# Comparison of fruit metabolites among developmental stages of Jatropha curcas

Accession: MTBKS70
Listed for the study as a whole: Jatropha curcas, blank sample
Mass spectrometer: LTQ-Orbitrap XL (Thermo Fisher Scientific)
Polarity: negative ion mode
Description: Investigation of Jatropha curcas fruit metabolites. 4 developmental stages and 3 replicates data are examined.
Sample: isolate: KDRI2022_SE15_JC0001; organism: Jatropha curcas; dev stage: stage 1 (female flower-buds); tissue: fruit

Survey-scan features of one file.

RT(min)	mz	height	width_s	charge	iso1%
43.85	591.461	1.6e5	9	-	-
43.85	644.335	1.5e5	16	-	-
43.88	595.287	8.2e5	23	1	27
43.88	544.964	1.6e5	18	-	-
44.06	311.222	5.6e5	18	1	17
44.06	561.326	2.2e5	12	1	21
44.09	293.211	3.7e5	14	1	26
44.18	452.277	5.2e5	16	1	23
44.27	152.995	2.1e5	48	-	-
44.32	775.547	1.5e5	310	-	-
44.35	483.271	1.2e6	35	1	25
44.44	435.250	1.2e6	42	1	21
44.44	758.343	3.7e5	48	-	-
44.44	455.240	1.7e5	28	-	-
44.44	629.203	1.4e5	42	1	33
44.50	749.531	7.6e5	452	-	-
44.50	339.199	2.9e5	30	1	27
44.53	759.347	1.4e5	49	1	34
44.56	161.960	2.2e5	176	-	-
44.68	267.196	9.6e5	12	1	18
44.71	750.535	3.4e5	429	-	-
44.74	605.273	9.0e5	12	1	38
44.83	298.155	1.5e5	55	-	-
44.91	297.152	9.4e5	57	-	-
45.00	928.566	1.6e5	27	-	-
45.06	505.300	5.4e5	12	1	24
45.06	867.432	4.7e5	28	-	-
45.06	504.308	3.2e5	27	1	24
45.09	738.292	3.7e5	25	1	38
45.12	1083.660	2.0e5	21	1	65
45.12	1098.614	2.0e5	19	1	67
45.15	781.412	3.4e5	37	1	46
45.15	293.211	2.8e5	14	1	20
45.18	505.255	7.8e5	25	1	24
45.18	554.300	2.6e5	32	-	-
45.18	868.436	2.4e5	27	-	-
45.56	293.211	1.6e5	11	-	-
45.68	789.477	1.9e5	19	1	53
45.74	423.250	2.8e5	64	1	24
45.83	713.510	2.6e5	525	-	-
45.89	719.191	1.6e5	74	-	-
46.15	293.211	2.0e5	14	-	-
46.18	323.171	3.5e5	12	-	-
46.18	497.134	2.0e5	14	-	-
46.18	277.165	1.8e5	12	-	-
46.27	651.188	5.9e5	27	-	-
46.27	1261.545	5.3e5	34	-	-
46.29	653.185	3.9e5	27	1	30
46.32	1295.672	3.3e5	15	1	72
46.32	1073.797	1.9e5	34	1	71
46.35	951.508	3.2e5	17	1	58
46.35	1262.548	3.2e5	29	-	-
46.35	652.191	2.1e5	27	-	-
46.35	171.006	1.4e5	15	-	-
46.46	729.378	1.7e5	15	-	-
46.49	297.152	1.3e6	19	1	14
46.67	571.287	1.4e5	29	1	29
46.78	594.961	1.6e5	16	-	-
46.81	699.205	1.4e5	58	-	-
47.31	564.329	3.7e5	42	1	33
47.46	223.206	1.9e5	12	-	-
47.49	911.790	2.6e5	14	1	61
47.49	489.180	2.3e5	12	1	27
47.49	618.320	2.2e5	12	1	27
47.49	539.430	1.5e5	9	-	-
47.52	435.250	2.1e5	64	-	-
47.55	941.530	1.4e5	23	1	55
47.61	387.230	1.9e5	9	-	-
47.64	698.213	5.7e5	655	-	-
47.76	1450.793	1.5e5	292	-	-
47.93	1261.545	1.9e5	28	1	56
47.99	935.513	2.2e5	12	1	46
48.08	780.328	4.3e5	34	1	43
48.29	1115.860	1.8e5	23	1	82
48.40	963.499	1.4e5	311	-	-
48.67	295.227	3.8e5	14	1	22
48.70	605.404	1.6e5	12	1	50
48.73	1141.493	2.3e5	24	1	78
48.93	1385.608	1.8e5	24	1	83
49.25	953.746	2.7e5	47	-	-
49.28	279.163	1.4e5	20	-	-
49.43	951.751	1.5e5	19	-	-
49.58	919.518	1.8e5	16	1	56
49.64	519.367	2.2e5	18	1	32
49.70	953.746	2.9e5	25	1	65
49.70	1027.765	1.4e5	21	-	-
49.75	644.958	1.5e5	21	-	-
50.02	962.496	2.7e5	399	-	-
50.02	719.192	2.3e5	363	1	36
50.14	705.569	2.6e5	55	-	-
50.14	389.245	2.4e5	11	-	-
50.17	753.562	6.4e5	425	-	-
50.17	575.318	2.3e5	182	-	-
50.17	574.325	1.5e5	36	-	-
50.20	555.283	3.2e5	27	-	-
50.29	495.345	9.6e5	129	-	-
50.29	513.301	4.2e5	25	1	17
50.29	497.342	3.9e5	64	1	26
50.29	163.957	1.7e5	507	-	-
50.35	164.950	4.5e5	433	1	9
50.35	565.340	2.1e5	13	-	-
50.35	756.373	1.4e5	18	1	38
50.38	505.373	5.1e5	14	1	24
50.38	519.334	3.9e5	14	1	20
50.38	886.454	3.6e5	164	1	52
50.38	583.350	2.5e5	14	1	28
50.38	808.477	2.4e5	11	1	48
50.38	453.270	2.2e5	11	-	-
50.38	515.298	1.4e5	36	-	-
50.41	219.965	5.2e5	454	-	-
50.41	325.183	3.3e5	34	-	-
50.41	439.282	2.7e5	25	-	-
50.56	421.225	1.8e5	20	1	33
50.83	1180.433	3.7e5	616	-	-
50.89	865.295	2.9e5	242	1	42
50.89	271.227	1.5e5	14	-	-
51.00	954.749	2.7e5	31	-	-
51.03	1181.435	1.4e5	238	-	-
51.09	1027.765	1.7e5	29	-	-
51.12	1141.493	2.1e5	27	1	56
51.21	953.746	3.4e5	31	-	-
51.33	573.322	7.3e5	144	-	-
51.33	297.243	1.4e5	18	-	-
51.42	1179.430	1.0e6	618	-	-
51.42	723.552	2.0e5	147	-	-
51.51	443.241	1.4e5	101	-	-
51.54	581.298	5.9e5	36	1	30
51.66	779.588	2.2e5	283	-	-
51.66	600.341	1.7e5	132	-	-
51.85	778.585	4.5e5	304	-	-
51.97	752.569	7.9e5	427	-	-
51.97	397.225	5.0e5	22	1	19
52.09	993.689	1.6e5	15	-	-
52.24	507.107	4.4e5	13	1	32
52.30	704.566	6.0e5	306	-	-
52.45	705.569	2.7e5	295	-	-
52.63	439.282	1.6e5	18	-	-
52.66	938.558	3.5e5	340	1	40
52.66	754.566	3.3e5	391	-	-
52.66	681.334	2.6e5	146	1	44
52.66	496.349	1.5e5	25	-	-
52.69	757.314	1.7e5	109	1	38
52.72	679.337	3.7e5	379	-	-
52.72	825.585	2.4e5	390	1	60
52.85	441.251	1.6e5	29	1	24
53.42	1066.703	4.1e5	331	-	-
53.69	293.178	8.7e5	33	1	17
53.69	1302.964	2.2e5	276	-	-
54.09	992.687	6.7e5	386	1	33
54.09	1051.283	1.9e5	216	-	-
54.12	1138.717	2.4e5	322	1	84
54.75	535.065	2.7e5	24	1	34
54.84	1065.701	1.1e6	374	-	-
54.87	1067.699	2.0e5	289	-	-
55.12	1233.838	1.6e5	16	1	109
55.45	680.340	1.5e5	78	-	-
55.57	935.558	7.2e5	349	-	-
55.72	865.531	1.8e5	370	-	-
55.84	1303.967	2.2e5	262	-	-
55.87	325.183	5.5e5	127	-	-
55.87	1068.657	1.6e5	291	-	-
56.87	937.554	5.5e5	345	-	-
56.87	936.561	4.9e5	338	-	-
56.90	835.614	1.3e6	7	1	57
